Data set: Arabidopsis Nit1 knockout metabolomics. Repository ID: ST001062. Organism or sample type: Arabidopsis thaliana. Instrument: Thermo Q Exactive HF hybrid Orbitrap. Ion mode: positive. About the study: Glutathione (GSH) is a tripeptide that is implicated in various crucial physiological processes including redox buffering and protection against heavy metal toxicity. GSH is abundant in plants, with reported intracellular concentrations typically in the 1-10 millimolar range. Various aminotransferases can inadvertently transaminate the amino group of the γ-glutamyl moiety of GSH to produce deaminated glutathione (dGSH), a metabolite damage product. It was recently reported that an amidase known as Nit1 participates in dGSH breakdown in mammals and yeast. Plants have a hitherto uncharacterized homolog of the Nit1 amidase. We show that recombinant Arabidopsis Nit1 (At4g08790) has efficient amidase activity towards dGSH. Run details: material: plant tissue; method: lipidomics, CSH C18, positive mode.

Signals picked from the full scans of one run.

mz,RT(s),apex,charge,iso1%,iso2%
191.0706,494,1.0e6,-,-,-
676.6045,494,9.1e5,-,-,-
367.2679,494,7.7e5,-,-,-
871.5742,494,6.2e5,1,41,-
767.6549,494,5.5e5,1,56,-
646.6144,495,1.3e6,1,52,-
595.4719,495,1.0e6,1,46,-
599.5030,495,9.0e5,1,50,-
350.2547,495,6.5e5,-,-,-
479.3933,495,5.6e5,-,-,-
401.2903,497,2.6e6,1,21,-
878.6616,497,8.7e5,-,-,-
425.3781,497,2.4e6,1,40,-
663.6081,497,1.7e6,1,52,-
268.2188,497,1.3e6,2,44,-
768.7249,497,9.6e5,1,58,-
812.5808,498,1.2e6,1,39,-
535.4307,498,5.7e6,-,-,-
149.1327,498,3.8e6,-,-,-
858.7233,498,3.1e6,1,61,20
553.4413,498,2.2e6,1,49,-
882.7335,498,1.4e6,1,48,-
863.6741,498,1.3e6,1,71,-
673.5931,498,9.0e5,-,-,-
750.6276,498,8.5e5,-,-,-
413.3209,498,7.7e5,-,-,-
462.8568,498,5.6e5,2,94,-
407.3677,498,2.6e6,-,-,-
450.4182,498,6.5e5,-,-,-
159.0306,499,9.8e5,-,-,-
711.4226,499,1.5e6,-,-,-
457.3836,499,1.5e6,-,-,-
721.9783,499,1.3e6,-,-,-
517.4771,499,9.5e5,-,-,-
722.9933,499,9.0e5,-,-,-
422.3866,499,8.2e5,-,-,-
745.7063,499,7.6e5,-,-,-
128.0622,499,7.1e5,-,-,-
121.1014,499,6.9e5,-,-,-
572.5286,499,6.0e5,-,-,-
315.3051,499,5.9e5,-,-,-
717.3331,499,5.8e5,-,-,-
381.3520,500,5.5e6,1,34,-
179.4203,500,5.1e6,-,-,-
177.1640,500,4.3e6,1,15,18
191.1796,500,4.2e6,1,20,-
203.1798,500,4.0e6,-,-,-
463.4303,500,4.0e6,1,37,-
231.2110,500,2.8e6,1,20,-
285.2580,500,2.7e6,1,16,-
391.3363,500,2.5e6,1,32,-
353.3207,500,2.4e6,-,-,-
449.4149,500,2.1e6,-,-,-
325.2894,500,2.0e6,-,-,-
489.4458,500,1.9e6,-,-,-
712.6418,500,1.8e6,1,61,-
313.2893,500,1.8e6,-,-,-
423.3990,500,1.7e6,1,20,-
355.3364,500,1.7e6,1,19,-
532.4964,500,1.7e6,-,-,-
161.1326,500,1.6e6,-,-,-
393.3521,500,1.4e6,1,22,-
133.1013,500,1.3e6,-,-,-
219.2110,500,1.3e6,-,-,-
367.3365,500,1.1e6,-,-,-
543.4933,500,1.1e6,-,-,-
123.1169,500,8.9e5,-,-,-
519.4928,500,8.3e5,-,-,-
229.1954,500,8.2e5,-,-,-
170.6565,500,6.4e5,-,-,-
217.1954,500,5.6e6,1,20,-
189.1640,500,5.0e6,1,17,-
259.2423,500,4.5e6,1,21,-
205.1954,500,3.4e6,1,23,-
163.1483,500,3.2e6,-,-,-
273.2579,500,2.9e6,1,18,-
135.1170,500,2.6e6,-,-,-
475.4308,500,1.6e6,1,40,-
170.4053,500,1.2e6,-,-,-
159.1170,500,1.1e6,-,-,-
304.2075,500,9.8e5,-,-,-
233.2266,500,9.3e5,-,-,-
170.4098,500,7.9e5,-,-,-
599.5555,500,4.2e6,1,46,-
545.5087,500,2.9e6,1,46,-
245.2267,500,2.6e6,-,-,-
271.2423,500,2.0e6,1,23,-
257.2267,500,1.9e6,-,-,-
421.3832,500,1.8e6,-,-,-
461.4148,500,1.7e6,1,24,-
137.1327,500,1.5e6,-,-,-
287.2737,500,1.5e6,-,-,-
717.0227,500,1.4e6,1,65,-
299.2738,500,1.3e6,-,-,-
147.1170,500,1.2e6,-,-,-
693.7839,500,1.2e6,-,-,-
740.7103,500,1.1e6,-,-,-
175.1484,500,1.1e6,-,-,-
151.1483,500,9.2e5,-,-,-
408.3713,500,9.2e5,-,-,-
145.1014,500,9.1e5,-,-,-
246.2300,500,8.9e5,-,-,-
717.7492,501,5.4e6,1,28,-
531.4933,501,4.2e6,-,-,-
395.3678,501,3.4e6,1,43,-
717.6150,501,3.0e6,-,-,-
743.6827,501,2.8e6,-,-,-
339.3051,501,2.0e6,1,17,-
491.4615,501,1.8e6,1,46,-
749.6233,501,1.7e6,-,-,-
328.3085,501,1.4e6,-,-,-
717.0329,501,1.3e6,1,68,-
744.7023,501,1.3e6,-,-,-
716.3348,501,1.1e6,-,-,-
435.3992,501,1.1e6,-,-,-
150.1360,501,1.1e6,-,-,-
557.5085,501,1.1e6,1,46,-
571.5242,501,9.5e5,-,-,-
180.4033,501,9.4e5,-,-,-
573.5404,501,8.6e5,-,-,-
329.3208,501,8.1e5,-,-,-
243.2111,501,8.0e5,-,-,-
326.2927,501,7.7e5,-,-,-
204.1831,501,7.7e5,-,-,-
676.6043,501,5.5e6,1,55,20
716.6133,501,3.2e6,-,-,-
737.6005,501,3.0e6,-,-,-
587.5552,501,9.4e5,-,-,-
261.2582,501,8.7e5,-,-,-
215.0881,502,8.4e5,-,-,-
350.2545,502,7.7e5,-,-,-
188.0550,502,8.4e5,-,-,-
738.6050,502,1.9e6,-,-,-
779.5855,502,9.3e5,-,-,-
784.5501,502,9.2e5,-,-,-
698.5893,503,1.3e6,1,60,-
812.6560,503,1.2e6,-,-,-
817.6110,503,7.7e5,-,-,-
479.3930,503,5.6e5,-,-,-
967.2550,504,1.8e6,1,59,-
285.0102,504,6.6e5,-,-,-
1038.3415,504,8.1e5,-,-,-
981.4006,505,3.8e6,-,-,-
1050.3579,505,2.5e6,-,-,-
983.3976,505,1.9e6,-,-,-
1008.2942,505,4.3e6,1,91,66
1007.2903,505,3.9e6,-,-,-
245.0736,505,3.7e6,-,-,-
245.3237,505,3.5e6,-,-,-
245.8149,505,3.4e6,2,23,-
1031.2903,505,3.3e6,1,100,105
245.5732,505,3.2e6,2,29,-
1051.3586,505,2.9e6,1,70,50
965.2555,505,2.5e6,1,90,-
245.8230,505,1.9e6,2,18,-
679.6191,505,7.8e5,-,-,-
225.0431,505,7.0e5,-,-,-
943.8315,505,6.2e5,-,-,-
1037.3429,505,8.8e5,-,-,-
141.0006,506,4.5e6,-,-,-
163.1331,506,2.0e6,-,-,-
236.0739,506,1.2e6,-,-,-
159.0306,506,9.9e5,-,-,-
942.6563,507,4.0e6,1,42,13
719.6115,507,1.5e6,1,46,-
697.6300,507,1.5e6,1,47,-
658.6143,508,1.1e6,1,50,-
216.1545,508,1.6e6,2,18,-
951.7391,508,1.1e6,-,-,-
952.7422,508,1.1e6,1,35,-
216.4053,508,9.3e5,-,-,-
216.1612,508,9.2e5,2,17,-
638.5883,508,7.3e5,1,45,-
606.4891,508,6.0e5,1,22,-
696.6879,509,2.7e6,1,45,12
746.6825,509,1.0e6,1,73,11
902.5890,509,9.0e5,1,58,-
367.2276,509,6.4e5,-,-,-
660.6302,510,1.2e6,1,39,-
708.6883,510,7.7e5,-,-,-
295.2274,510,7.2e5,-,-,-
1026.2661,510,5.8e5,1,94,-
895.6800,511,5.6e6,-,-,-
795.6302,511,3.6e6,1,65,21
817.6119,511,3.1e6,1,68,-
897.6858,511,1.2e6,1,24,-
918.7565,511,1.0e6,1,55,15
841.6911,511,5.6e5,1,34,-
911.6538,512,6.1e5,1,62,-
896.6831,512,3.5e6,-,-,-
800.7293,512,2.4e6,1,50,19
840.6881,512,7.4e5,-,-,-
805.6852,512,7.2e5,1,56,11
240.2689,513,4.3e6,1,21,-
666.5833,513,1.5e6,1,48,11
150.0269,513,3.0e6,1,3,-
214.1020,514,1.3e6,-,-,-
160.0230,514,6.3e5,-,-,-
597.4889,515,1.2e6,1,41,-
836.7296,515,9.9e5,1,66,21
